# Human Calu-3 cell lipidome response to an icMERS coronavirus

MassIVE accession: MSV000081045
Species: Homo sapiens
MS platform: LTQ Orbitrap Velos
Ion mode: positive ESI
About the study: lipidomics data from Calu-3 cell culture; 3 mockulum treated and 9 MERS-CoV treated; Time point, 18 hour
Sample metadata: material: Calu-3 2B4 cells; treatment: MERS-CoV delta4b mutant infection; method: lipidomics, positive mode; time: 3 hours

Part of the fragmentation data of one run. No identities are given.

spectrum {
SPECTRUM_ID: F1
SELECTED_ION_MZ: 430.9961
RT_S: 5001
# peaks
peak_mz = 98.984; abundance = 100
peak_mz = 104.992; abundance = 59
peak_mz = 311.295; abundance = 59
peak_mz = 208.953; abundance = 48
peak_mz = 210.950; abundance = 19
peak_mz = 312.297; abundance = 11
peak_mz = 320.920; abundance = 7
peak_mz = 343.017; abundance = 5
peak_mz = 371.162; abundance = 4
peak_mz = 316.921; abundance = 4
peak_mz = 361.022; abundance = 3
peak_mz = 184.882; abundance = 3
peak_mz = 109.101; abundance = 3
peak_mz = 186.994; abundance = 3
peak_mz = 362.821; abundance = 3
peak_mz = 107.023; abundance = 3
peak_mz = 227.043; abundance = 3
peak_mz = 291.023; abundance = 3
peak_mz = 357.371; abundance = 2
peak_mz = 409.204; abundance = 2
}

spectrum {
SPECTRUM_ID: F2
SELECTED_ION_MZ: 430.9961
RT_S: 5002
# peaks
peak_mz = 311.305; abundance = 100
peak_mz = 320.943; abundance = 80
peak_mz = 413.378; abundance = 62
peak_mz = 318.994; abundance = 32
peak_mz = 349.167; abundance = 31
peak_mz = 371.375; abundance = 30
peak_mz = 412.436; abundance = 24
peak_mz = 237.095; abundance = 23
peak_mz = 373.138; abundance = 16
peak_mz = 343.193; abundance = 12
peak_mz = 104.950; abundance = 12
peak_mz = 318.333; abundance = 10
peak_mz = 414.458; abundance = 10
peak_mz = 208.840; abundance = 9
peak_mz = 422.188; abundance = 8
peak_mz = 346.331; abundance = 7
peak_mz = 372.267; abundance = 6
peak_mz = 210.966; abundance = 6
peak_mz = 388.329; abundance = 6
peak_mz = 395.335; abundance = 6
peak_mz = 322.026; abundance = 6
peak_mz = 387.376; abundance = 5
peak_mz = 389.403; abundance = 5
peak_mz = 368.307; abundance = 5
peak_mz = 225.216; abundance = 5
peak_mz = 356.328; abundance = 4
peak_mz = 245.096; abundance = 4
peak_mz = 342.322; abundance = 4
}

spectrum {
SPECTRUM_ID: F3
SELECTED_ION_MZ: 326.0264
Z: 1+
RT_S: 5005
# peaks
peak_mz = 266.990; abundance = 100
peak_mz = 266.006; abundance = 43
peak_mz = 224.979; abundance = 34
peak_mz = 223.979; abundance = 7
peak_mz = 222.994; abundance = 3
peak_mz = 265.005; abundance = 3
}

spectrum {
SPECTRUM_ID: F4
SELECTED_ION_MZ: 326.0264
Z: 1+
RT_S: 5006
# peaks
peak_mz = 266.002; abundance = 100
peak_mz = 307.322; abundance = 59
peak_mz = 308.314; abundance = 56
peak_mz = 267.037; abundance = 36
peak_mz = 309.325; abundance = 18
peak_mz = 265.284; abundance = 18
peak_mz = 268.182; abundance = 15
peak_mz = 181.065; abundance = 12
peak_mz = 290.223; abundance = 11
peak_mz = 284.131; abundance = 10
peak_mz = 251.188; abundance = 8
peak_mz = 282.211; abundance = 8
peak_mz = 237.110; abundance = 7
peak_mz = 225.135; abundance = 6
peak_mz = 167.091; abundance = 5
peak_mz = 289.307; abundance = 5
peak_mz = 223.146; abundance = 5
peak_mz = 269.246; abundance = 5
peak_mz = 249.202; abundance = 4
peak_mz = 279.288; abundance = 4
peak_mz = 211.256; abundance = 4
peak_mz = 252.162; abundance = 4
peak_mz = 263.287; abundance = 4
peak_mz = 316.936; abundance = 4
peak_mz = 241.055; abundance = 4
peak_mz = 291.293; abundance = 4
peak_mz = 183.210; abundance = 4
peak_mz = 206.845; abundance = 4
}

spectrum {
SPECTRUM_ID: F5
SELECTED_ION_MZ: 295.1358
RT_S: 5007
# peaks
peak_mz = 277.165; abundance = 100
peak_mz = 237.055; abundance = 34
peak_mz = 235.148; abundance = 34
peak_mz = 278.147; abundance = 18
peak_mz = 249.169; abundance = 13
peak_mz = 259.164; abundance = 12
peak_mz = 253.174; abundance = 12
peak_mz = 179.057; abundance = 12
peak_mz = 276.231; abundance = 9
peak_mz = 177.116; abundance = 8
peak_mz = 221.163; abundance = 7
peak_mz = 165.071; abundance = 6
peak_mz = 207.181; abundance = 5
peak_mz = 181.122; abundance = 5
peak_mz = 267.221; abundance = 5
peak_mz = 123.019; abundance = 5
peak_mz = 260.165; abundance = 4
peak_mz = 217.248; abundance = 4
peak_mz = 193.240; abundance = 4
peak_mz = 97.092; abundance = 4
peak_mz = 194.941; abundance = 4
peak_mz = 219.173; abundance = 4
peak_mz = 252.275; abundance = 4
peak_mz = 125.016; abundance = 4
peak_mz = 239.139; abundance = 4
peak_mz = 149.172; abundance = 4
peak_mz = 233.271; abundance = 4
peak_mz = 236.074; abundance = 4
}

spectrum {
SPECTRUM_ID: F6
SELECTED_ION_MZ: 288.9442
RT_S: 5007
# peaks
peak_mz = 104.992; abundance = 100
peak_mz = 106.086; abundance = 40
peak_mz = 227.201; abundance = 17
peak_mz = 172.972; abundance = 11
peak_mz = 174.914; abundance = 7
peak_mz = 229.034; abundance = 3
peak_mz = 206.954; abundance = 3
peak_mz = 228.205; abundance = 3
}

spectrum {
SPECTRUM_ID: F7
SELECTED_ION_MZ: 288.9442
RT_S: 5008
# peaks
peak_mz = 105.986; abundance = 100
peak_mz = 104.918; abundance = 98
peak_mz = 271.121; abundance = 61
peak_mz = 227.184; abundance = 41
peak_mz = 270.217; abundance = 29
peak_mz = 229.055; abundance = 26
peak_mz = 88.103; abundance = 22
peak_mz = 230.926; abundance = 18
peak_mz = 247.180; abundance = 13
peak_mz = 272.194; abundance = 13
peak_mz = 243.202; abundance = 11
peak_mz = 228.143; abundance = 9
peak_mz = 177.129; abundance = 8
peak_mz = 193.180; abundance = 6
peak_mz = 245.205; abundance = 5
peak_mz = 175.122; abundance = 5
peak_mz = 230.226; abundance = 5
peak_mz = 107.117; abundance = 5
peak_mz = 206.988; abundance = 4
peak_mz = 246.149; abundance = 4
peak_mz = 201.122; abundance = 4
peak_mz = 205.124; abundance = 4
peak_mz = 204.214; abundance = 4
peak_mz = 253.235; abundance = 4
peak_mz = 155.118; abundance = 4
peak_mz = 206.193; abundance = 3
peak_mz = 115.026; abundance = 3
peak_mz = 178.101; abundance = 3
}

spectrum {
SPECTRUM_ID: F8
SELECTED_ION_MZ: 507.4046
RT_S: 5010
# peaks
peak_mz = 489.377; abundance = 100
peak_mz = 447.220; abundance = 36
peak_mz = 490.355; abundance = 22
peak_mz = 449.340; abundance = 22
peak_mz = 425.218; abundance = 14
peak_mz = 471.443; abundance = 13
peak_mz = 448.151; abundance = 8
peak_mz = 463.282; abundance = 7
peak_mz = 419.336; abundance = 7
peak_mz = 433.440; abundance = 6
peak_mz = 445.473; abundance = 6
peak_mz = 465.389; abundance = 6
peak_mz = 423.273; abundance = 6
peak_mz = 393.326; abundance = 5
peak_mz = 405.353; abundance = 4
peak_mz = 343.175; abundance = 4
peak_mz = 325.287; abundance = 4
peak_mz = 407.502; abundance = 4
peak_mz = 453.542; abundance = 3
peak_mz = 450.373; abundance = 3
peak_mz = 224.958; abundance = 3
peak_mz = 311.273; abundance = 3
peak_mz = 374.894; abundance = 3
peak_mz = 239.086; abundance = 3
peak_mz = 401.266; abundance = 3
peak_mz = 253.182; abundance = 3
peak_mz = 395.299; abundance = 3
peak_mz = 237.218; abundance = 3
}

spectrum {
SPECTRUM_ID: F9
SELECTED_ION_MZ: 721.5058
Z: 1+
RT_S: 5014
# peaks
peak_mz = 703.741; abundance = 100
peak_mz = 661.495; abundance = 62
peak_mz = 184.122; abundance = 39
peak_mz = 704.766; abundance = 29
peak_mz = 702.751; abundance = 27
peak_mz = 636.370; abundance = 27
peak_mz = 685.661; abundance = 21
peak_mz = 663.521; abundance = 20
peak_mz = 637.216; abundance = 19
peak_mz = 469.422; abundance = 15
peak_mz = 691.657; abundance = 15
peak_mz = 660.787; abundance = 14
peak_mz = 677.477; abundance = 13
peak_mz = 597.719; abundance = 12
peak_mz = 639.780; abundance = 12
peak_mz = 686.737; abundance = 11
peak_mz = 638.950; abundance = 10
peak_mz = 603.492; abundance = 10
peak_mz = 664.395; abundance = 10
peak_mz = 679.587; abundance = 9
peak_mz = 477.465; abundance = 9
peak_mz = 678.436; abundance = 9
peak_mz = 614.989; abundance = 8
peak_mz = 616.038; abundance = 8
peak_mz = 491.438; abundance = 8
peak_mz = 437.377; abundance = 8
peak_mz = 575.511; abundance = 8
peak_mz = 321.069; abundance = 8
}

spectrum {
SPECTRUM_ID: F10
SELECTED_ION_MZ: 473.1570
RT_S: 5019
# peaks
peak_mz = 417.220; abundance = 100
peak_mz = 195.037; abundance = 67
peak_mz = 237.083; abundance = 47
peak_mz = 361.158; abundance = 27
peak_mz = 103.075; abundance = 13
peak_mz = 104.992; abundance = 12
peak_mz = 296.942; abundance = 9
peak_mz = 116.968; abundance = 9
peak_mz = 305.094; abundance = 4
peak_mz = 363.016; abundance = 4
peak_mz = 107.967; abundance = 4
peak_mz = 278.906; abundance = 4
peak_mz = 431.250; abundance = 4
peak_mz = 195.104; abundance = 3
peak_mz = 249.072; abundance = 3
peak_mz = 211.096; abundance = 3
peak_mz = 260.034; abundance = 3
peak_mz = 100.011; abundance = 3
peak_mz = 95.998; abundance = 3
peak_mz = 207.971; abundance = 3
}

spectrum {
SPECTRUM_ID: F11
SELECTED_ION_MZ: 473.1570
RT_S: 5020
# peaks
peak_mz = 237.050; abundance = 100
peak_mz = 417.271; abundance = 72
peak_mz = 455.437; abundance = 37
peak_mz = 413.323; abundance = 14
peak_mz = 415.305; abundance = 13
peak_mz = 195.062; abundance = 11
peak_mz = 456.454; abundance = 10
peak_mz = 391.077; abundance = 8
peak_mz = 454.411; abundance = 8
peak_mz = 385.364; abundance = 7
peak_mz = 388.170; abundance = 5
peak_mz = 410.250; abundance = 3
peak_mz = 289.018; abundance = 3
peak_mz = 237.842; abundance = 3
peak_mz = 369.201; abundance = 3
peak_mz = 383.374; abundance = 3
peak_mz = 427.309; abundance = 3
peak_mz = 437.383; abundance = 3
peak_mz = 396.403; abundance = 3
peak_mz = 251.148; abundance = 3
peak_mz = 361.264; abundance = 3
peak_mz = 343.245; abundance = 3
peak_mz = 287.134; abundance = 3
peak_mz = 329.329; abundance = 3
peak_mz = 175.224; abundance = 3
peak_mz = 269.326; abundance = 3
peak_mz = 392.041; abundance = 2
peak_mz = 239.265; abundance = 2
}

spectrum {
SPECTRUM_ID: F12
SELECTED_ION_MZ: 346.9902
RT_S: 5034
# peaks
peak_mz = 329.336; abundance = 100
peak_mz = 287.072; abundance = 38
peak_mz = 289.186; abundance = 28
peak_mz = 328.277; abundance = 25
peak_mz = 265.035; abundance = 23
peak_mz = 311.248; abundance = 18
peak_mz = 285.250; abundance = 17
peak_mz = 303.146; abundance = 15
peak_mz = 305.177; abundance = 13
peak_mz = 245.209; abundance = 12
peak_mz = 306.230; abundance = 11
peak_mz = 187.010; abundance = 10
peak_mz = 203.149; abundance = 9
peak_mz = 301.246; abundance = 8
peak_mz = 273.327; abundance = 8
peak_mz = 330.142; abundance = 8
peak_mz = 319.360; abundance = 8
peak_mz = 136.955; abundance = 7
peak_mz = 312.028; abundance = 6
peak_mz = 291.206; abundance = 6
peak_mz = 290.285; abundance = 6
peak_mz = 205.060; abundance = 6
peak_mz = 151.166; abundance = 5
peak_mz = 261.157; abundance = 5
peak_mz = 304.145; abundance = 5
peak_mz = 177.010; abundance = 5
peak_mz = 271.248; abundance = 5
peak_mz = 104.956; abundance = 5
}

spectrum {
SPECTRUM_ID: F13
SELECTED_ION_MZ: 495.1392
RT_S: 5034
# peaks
peak_mz = 259.065; abundance = 100
peak_mz = 439.203; abundance = 43
peak_mz = 383.141; abundance = 12
}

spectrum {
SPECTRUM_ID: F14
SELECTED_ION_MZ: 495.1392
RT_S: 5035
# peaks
peak_mz = 259.017; abundance = 100
peak_mz = 439.226; abundance = 84
peak_mz = 477.386; abundance = 19
peak_mz = 435.366; abundance = 11
peak_mz = 476.398; abundance = 9
peak_mz = 383.230; abundance = 7
peak_mz = 437.267; abundance = 5
peak_mz = 478.419; abundance = 5
peak_mz = 413.191; abundance = 4
peak_mz = 459.346; abundance = 3
peak_mz = 436.423; abundance = 3
peak_mz = 451.319; abundance = 2
peak_mz = 434.526; abundance = 2
peak_mz = 410.248; abundance = 2
peak_mz = 421.312; abundance = 2
peak_mz = 433.441; abundance = 2
peak_mz = 267.121; abundance = 2
}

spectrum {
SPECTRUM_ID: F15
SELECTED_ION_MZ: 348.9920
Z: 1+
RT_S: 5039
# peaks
peak_mz = 331.313; abundance = 100
peak_mz = 266.918; abundance = 36
peak_mz = 330.255; abundance = 21
peak_mz = 332.251; abundance = 19
peak_mz = 291.126; abundance = 18
peak_mz = 305.210; abundance = 15
peak_mz = 313.252; abundance = 15
peak_mz = 289.189; abundance = 14
peak_mz = 187.056; abundance = 13
peak_mz = 307.072; abundance = 11
peak_mz = 264.090; abundance = 10
peak_mz = 303.290; abundance = 9
peak_mz = 265.027; abundance = 8
peak_mz = 163.148; abundance = 8
peak_mz = 233.055; abundance = 7
peak_mz = 321.303; abundance = 7
peak_mz = 207.055; abundance = 7
peak_mz = 195.130; abundance = 7
peak_mz = 290.087; abundance = 7
peak_mz = 204.957; abundance = 6
peak_mz = 273.102; abundance = 6
peak_mz = 251.017; abundance = 5
peak_mz = 263.168; abundance = 5
peak_mz = 247.174; abundance = 5
peak_mz = 237.984; abundance = 5
peak_mz = 253.189; abundance = 5
peak_mz = 275.048; abundance = 5
peak_mz = 250.265; abundance = 5
}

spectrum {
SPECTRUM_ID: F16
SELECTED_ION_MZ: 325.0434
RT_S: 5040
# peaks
peak_mz = 307.226; abundance = 100
peak_mz = 265.011; abundance = 71
peak_mz = 267.134; abundance = 24
peak_mz = 306.320; abundance = 24
peak_mz = 266.067; abundance = 21
peak_mz = 289.273; abundance = 17
peak_mz = 181.072; abundance = 15
peak_mz = 243.110; abundance = 12
peak_mz = 283.197; abundance = 12
peak_mz = 264.213; abundance = 11
peak_mz = 237.148; abundance = 10
peak_mz = 279.051; abundance = 10
peak_mz = 263.215; abundance = 8
peak_mz = 193.116; abundance = 7
peak_mz = 251.167; abundance = 7
peak_mz = 179.198; abundance = 6
peak_mz = 223.103; abundance = 6
peak_mz = 268.212; abundance = 6
peak_mz = 137.112; abundance = 6
peak_mz = 308.082; abundance = 5
peak_mz = 194.052; abundance = 5
peak_mz = 210.944; abundance = 4
peak_mz = 233.217; abundance = 4
peak_mz = 261.329; abundance = 4
peak_mz = 253.139; abundance = 4
peak_mz = 239.159; abundance = 4
peak_mz = 209.077; abundance = 4
peak_mz = 149.117; abundance = 4
}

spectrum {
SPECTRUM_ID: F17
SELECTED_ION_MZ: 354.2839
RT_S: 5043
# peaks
peak_mz = 102.966; abundance = 100
peak_mz = 175.077; abundance = 51
peak_mz = 337.343; abundance = 32
peak_mz = 336.268; abundance = 23
peak_mz = 295.269; abundance = 4
peak_mz = 294.315; abundance = 4
peak_mz = 268.998; abundance = 4
peak_mz = 318.297; abundance = 3
peak_mz = 312.234; abundance = 2
peak_mz = 266.166; abundance = 2
peak_mz = 296.216; abundance = 2
}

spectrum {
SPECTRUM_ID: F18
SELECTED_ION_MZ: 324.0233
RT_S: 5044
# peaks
peak_mz = 306.227; abundance = 100
peak_mz = 305.229; abundance = 52
peak_mz = 264.056; abundance = 35
peak_mz = 265.119; abundance = 31
peak_mz = 307.287; abundance = 23
peak_mz = 263.184; abundance = 21
peak_mz = 178.983; abundance = 20
peak_mz = 238.986; abundance = 18
peak_mz = 235.179; abundance = 17
peak_mz = 282.113; abundance = 14
peak_mz = 266.118; abundance = 13
peak_mz = 278.284; abundance = 11
peak_mz = 281.165; abundance = 10
peak_mz = 249.225; abundance = 8
peak_mz = 287.271; abundance = 8
peak_mz = 209.072; abundance = 8
peak_mz = 262.087; abundance = 8
peak_mz = 288.180; abundance = 7
peak_mz = 289.270; abundance = 7
peak_mz = 223.191; abundance = 6
peak_mz = 123.022; abundance = 6
peak_mz = 176.961; abundance = 6
peak_mz = 246.097; abundance = 6
peak_mz = 225.174; abundance = 6
peak_mz = 181.085; abundance = 6
peak_mz = 279.281; abundance = 5
peak_mz = 179.897; abundance = 5
peak_mz = 211.987; abundance = 5
}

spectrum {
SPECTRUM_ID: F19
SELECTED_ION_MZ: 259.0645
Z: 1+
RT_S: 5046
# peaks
peak_mz = 217.081; abundance = 100
peak_mz = 241.143; abundance = 55
peak_mz = 242.213; abundance = 48
peak_mz = 156.931; abundance = 38
peak_mz = 199.175; abundance = 29
peak_mz = 203.210; abundance = 16
peak_mz = 200.148; abundance = 13
peak_mz = 240.212; abundance = 13
peak_mz = 223.240; abundance = 10
peak_mz = 185.120; abundance = 10
peak_mz = 215.145; abundance = 10
peak_mz = 201.125; abundance = 8
peak_mz = 173.152; abundance = 7
peak_mz = 184.186; abundance = 6
peak_mz = 227.137; abundance = 6
peak_mz = 217.870; abundance = 5
peak_mz = 176.099; abundance = 5
peak_mz = 231.156; abundance = 5
peak_mz = 141.065; abundance = 5
peak_mz = 177.118; abundance = 5
peak_mz = 162.099; abundance = 4
peak_mz = 140.140; abundance = 4
peak_mz = 216.074; abundance = 4
peak_mz = 149.081; abundance = 4
peak_mz = 202.129; abundance = 4
peak_mz = 170.088; abundance = 3
peak_mz = 229.110; abundance = 3
peak_mz = 188.019; abundance = 3
}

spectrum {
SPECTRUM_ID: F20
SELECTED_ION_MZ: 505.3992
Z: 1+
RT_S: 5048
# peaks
peak_mz = 487.478; abundance = 100
peak_mz = 445.235; abundance = 37
peak_mz = 447.351; abundance = 28
peak_mz = 497.137; abundance = 28
peak_mz = 423.154; abundance = 19
peak_mz = 488.345; abundance = 16
peak_mz = 417.269; abundance = 13
peak_mz = 496.336; abundance = 12
peak_mz = 469.324; abundance = 11
peak_mz = 446.315; abundance = 10
peak_mz = 461.420; abundance = 9
peak_mz = 489.264; abundance = 6
peak_mz = 420.347; abundance = 6
peak_mz = 431.342; abundance = 5
peak_mz = 459.414; abundance = 5
peak_mz = 375.350; abundance = 5
peak_mz = 347.328; abundance = 5
peak_mz = 151.142; abundance = 4
peak_mz = 470.487; abundance = 4
peak_mz = 193.192; abundance = 4
peak_mz = 345.090; abundance = 4
peak_mz = 443.531; abundance = 4
peak_mz = 321.344; abundance = 4
peak_mz = 424.067; abundance = 4
peak_mz = 405.359; abundance = 4
peak_mz = 411.385; abundance = 3
peak_mz = 448.393; abundance = 3
peak_mz = 333.247; abundance = 3
}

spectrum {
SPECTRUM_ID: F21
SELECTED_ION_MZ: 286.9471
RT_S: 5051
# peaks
peak_mz = 104.909; abundance = 100
peak_mz = 269.187; abundance = 29
peak_mz = 228.999; abundance = 19
peak_mz = 268.217; abundance = 16
peak_mz = 205.035; abundance = 10
peak_mz = 245.151; abundance = 8
peak_mz = 227.200; abundance = 7
peak_mz = 177.136; abundance = 6
peak_mz = 270.167; abundance = 5
peak_mz = 155.047; abundance = 5
peak_mz = 169.073; abundance = 5
peak_mz = 244.142; abundance = 4
peak_mz = 251.192; abundance = 4
peak_mz = 241.230; abundance = 4
peak_mz = 213.087; abundance = 4
peak_mz = 225.136; abundance = 4
peak_mz = 189.171; abundance = 4
peak_mz = 243.206; abundance = 3
peak_mz = 199.019; abundance = 3
peak_mz = 252.138; abundance = 3
peak_mz = 209.260; abundance = 3
peak_mz = 212.239; abundance = 2
peak_mz = 185.096; abundance = 2
peak_mz = 128.998; abundance = 2
peak_mz = 228.130; abundance = 2
}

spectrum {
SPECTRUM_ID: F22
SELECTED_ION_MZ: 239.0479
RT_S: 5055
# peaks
peak_mz = 196.040; abundance = 100
peak_mz = 179.027; abundance = 50
peak_mz = 195.036; abundance = 46
peak_mz = 197.041; abundance = 44
peak_mz = 116.968; abundance = 42
peak_mz = 138.001; abundance = 30
peak_mz = 180.995; abundance = 20
peak_mz = 117.971; abundance = 17
peak_mz = 162.001; abundance = 16
peak_mz = 182.154; abundance = 8
peak_mz = 134.979; abundance = 4
peak_mz = 222.186; abundance = 3
peak_mz = 196.169; abundance = 3
peak_mz = 156.012; abundance = 2
peak_mz = 180.011; abundance = 2
peak_mz = 221.201; abundance = 2
peak_mz = 138.985; abundance = 2
}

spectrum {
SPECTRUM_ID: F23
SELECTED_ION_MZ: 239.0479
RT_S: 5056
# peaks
peak_mz = 195.977; abundance = 100
peak_mz = 178.983; abundance = 69
peak_mz = 194.998; abundance = 37
peak_mz = 196.971; abundance = 33
peak_mz = 221.209; abundance = 32
peak_mz = 182.080; abundance = 11
peak_mz = 222.189; abundance = 7
peak_mz = 133.083; abundance = 4
peak_mz = 193.221; abundance = 3
peak_mz = 178.169; abundance = 3
peak_mz = 181.053; abundance = 3
peak_mz = 177.081; abundance = 3
peak_mz = 203.232; abundance = 3
peak_mz = 220.166; abundance = 3
peak_mz = 124.122; abundance = 3
}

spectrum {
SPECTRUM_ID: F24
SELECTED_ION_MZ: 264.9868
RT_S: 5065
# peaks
peak_mz = 222.977; abundance = 100
peak_mz = 264.987; abundance = 78
peak_mz = 223.978; abundance = 18
peak_mz = 247.243; abundance = 9
peak_mz = 221.993; abundance = 7
peak_mz = 135.117; abundance = 3
peak_mz = 109.101; abundance = 3
peak_mz = 95.085; abundance = 3
peak_mz = 247.972; abundance = 2
peak_mz = 97.101; abundance = 2
peak_mz = 241.988; abundance = 2
peak_mz = 149.133; abundance = 2
}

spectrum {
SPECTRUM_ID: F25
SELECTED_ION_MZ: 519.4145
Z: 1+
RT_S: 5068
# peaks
peak_mz = 501.413; abundance = 100
peak_mz = 459.414; abundance = 43
peak_mz = 461.264; abundance = 27
peak_mz = 502.428; abundance = 19
peak_mz = 434.307; abundance = 19
peak_mz = 437.143; abundance = 14
peak_mz = 457.481; abundance = 14
peak_mz = 460.306; abundance = 13
peak_mz = 458.710; abundance = 10
peak_mz = 389.239; abundance = 9
peak_mz = 377.221; abundance = 9
peak_mz = 510.846; abundance = 8
peak_mz = 462.409; abundance = 7
peak_mz = 295.147; abundance = 7
peak_mz = 477.414; abundance = 7
peak_mz = 449.506; abundance = 7
peak_mz = 473.348; abundance = 7
peak_mz = 445.145; abundance = 7
peak_mz = 311.266; abundance = 7
peak_mz = 283.086; abundance = 7
peak_mz = 435.118; abundance = 6
peak_mz = 431.493; abundance = 6
peak_mz = 484.288; abundance = 6
peak_mz = 503.320; abundance = 6
peak_mz = 483.325; abundance = 5
peak_mz = 393.123; abundance = 5
peak_mz = 253.126; abundance = 5
peak_mz = 355.017; abundance = 5
}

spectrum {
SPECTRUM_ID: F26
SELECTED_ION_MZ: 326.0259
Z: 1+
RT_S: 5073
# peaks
peak_mz = 266.987; abundance = 100
peak_mz = 224.979; abundance = 60
peak_mz = 223.995; abundance = 26
peak_mz = 267.011; abundance = 21
peak_mz = 98.984; abundance = 16
peak_mz = 249.974; abundance = 13
peak_mz = 266.006; abundance = 13
peak_mz = 233.036; abundance = 7
peak_mz = 267.993; abundance = 7
peak_mz = 163.034; abundance = 4
peak_mz = 174.993; abundance = 4
peak_mz = 153.070; abundance = 3
peak_mz = 183.023; abundance = 3
peak_mz = 216.990; abundance = 3
peak_mz = 229.102; abundance = 3
peak_mz = 245.149; abundance = 2
peak_mz = 251.046; abundance = 2
peak_mz = 104.992; abundance = 2
peak_mz = 141.995; abundance = 2
}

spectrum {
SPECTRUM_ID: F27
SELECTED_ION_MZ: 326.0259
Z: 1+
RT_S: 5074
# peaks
peak_mz = 267.006; abundance = 100
peak_mz = 250.983; abundance = 34
peak_mz = 309.221; abundance = 32
peak_mz = 245.127; abundance = 18
peak_mz = 197.119; abundance = 15
peak_mz = 308.287; abundance = 14
peak_mz = 285.210; abundance = 10
peak_mz = 310.254; abundance = 8
peak_mz = 268.195; abundance = 8
peak_mz = 269.141; abundance = 8
peak_mz = 253.240; abundance = 7
peak_mz = 123.066; abundance = 7
peak_mz = 175.060; abundance = 6
peak_mz = 137.084; abundance = 6
peak_mz = 239.150; abundance = 5
peak_mz = 284.266; abundance = 4
peak_mz = 291.270; abundance = 4
peak_mz = 221.152; abundance = 4
peak_mz = 133.064; abundance = 4
peak_mz = 281.270; abundance = 3
peak_mz = 195.151; abundance = 3
peak_mz = 165.139; abundance = 3
peak_mz = 183.055; abundance = 3
peak_mz = 237.207; abundance = 3
peak_mz = 298.291; abundance = 3
peak_mz = 255.261; abundance = 3
peak_mz = 111.120; abundance = 3
peak_mz = 153.128; abundance = 3
}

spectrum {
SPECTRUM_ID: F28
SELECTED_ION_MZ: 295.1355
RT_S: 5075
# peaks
peak_mz = 277.187; abundance = 100
peak_mz = 235.082; abundance = 31
peak_mz = 237.047; abundance = 30
peak_mz = 178.955; abundance = 17
peak_mz = 259.180; abundance = 15
peak_mz = 278.218; abundance = 14
peak_mz = 221.157; abundance = 11
peak_mz = 123.063; abundance = 9
peak_mz = 253.231; abundance = 8
peak_mz = 276.175; abundance = 8
peak_mz = 249.312; abundance = 7
peak_mz = 239.166; abundance = 7
peak_mz = 177.127; abundance = 7
peak_mz = 137.089; abundance = 6
peak_mz = 138.977; abundance = 6
peak_mz = 267.286; abundance = 5
peak_mz = 236.108; abundance = 5
peak_mz = 222.150; abundance = 4
peak_mz = 217.184; abundance = 4
peak_mz = 250.861; abundance = 4
peak_mz = 238.190; abundance = 4
peak_mz = 265.236; abundance = 4
peak_mz = 157.084; abundance = 4
peak_mz = 207.150; abundance = 4
peak_mz = 165.126; abundance = 4
peak_mz = 159.085; abundance = 4
peak_mz = 197.104; abundance = 4
peak_mz = 169.091; abundance = 3
}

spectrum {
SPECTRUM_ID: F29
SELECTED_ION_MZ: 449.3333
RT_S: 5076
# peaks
peak_mz = 179.027; abundance = 100
peak_mz = 266.989; abundance = 83
peak_mz = 104.992; abundance = 77
peak_mz = 150.027; abundance = 66
peak_mz = 123.117; abundance = 48
peak_mz = 227.045; abundance = 41
peak_mz = 149.023; abundance = 40
peak_mz = 389.234; abundance = 38
peak_mz = 391.204; abundance = 38
peak_mz = 390.294; abundance = 38
peak_mz = 431.392; abundance = 38
peak_mz = 431.428; abundance = 37
peak_mz = 232.101; abundance = 36
peak_mz = 128.107; abundance = 35
peak_mz = 160.139; abundance = 33
peak_mz = 445.017; abundance = 32
peak_mz = 205.811; abundance = 32
peak_mz = 99.926; abundance = 31
}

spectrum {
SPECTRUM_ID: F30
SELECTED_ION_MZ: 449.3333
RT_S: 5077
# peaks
peak_mz = 431.421; abundance = 100
peak_mz = 389.308; abundance = 34
peak_mz = 391.278; abundance = 34
peak_mz = 291.205; abundance = 33
peak_mz = 141.030; abundance = 33
peak_mz = 290.230; abundance = 26
peak_mz = 432.253; abundance = 25
peak_mz = 142.177; abundance = 22
peak_mz = 308.198; abundance = 20
peak_mz = 289.309; abundance = 20
peak_mz = 309.270; abundance = 19
peak_mz = 413.364; abundance = 18
peak_mz = 99.045; abundance = 17
peak_mz = 367.257; abundance = 17
peak_mz = 387.275; abundance = 15
peak_mz = 361.301; abundance = 13
peak_mz = 85.086; abundance = 11
peak_mz = 365.156; abundance = 11
peak_mz = 375.421; abundance = 9
peak_mz = 143.154; abundance = 9
peak_mz = 403.343; abundance = 9
peak_mz = 407.355; abundance = 8
peak_mz = 392.444; abundance = 8
peak_mz = 405.437; abundance = 8
peak_mz = 406.337; abundance = 7
peak_mz = 364.191; abundance = 7
peak_mz = 430.661; abundance = 6
peak_mz = 179.069; abundance = 6
}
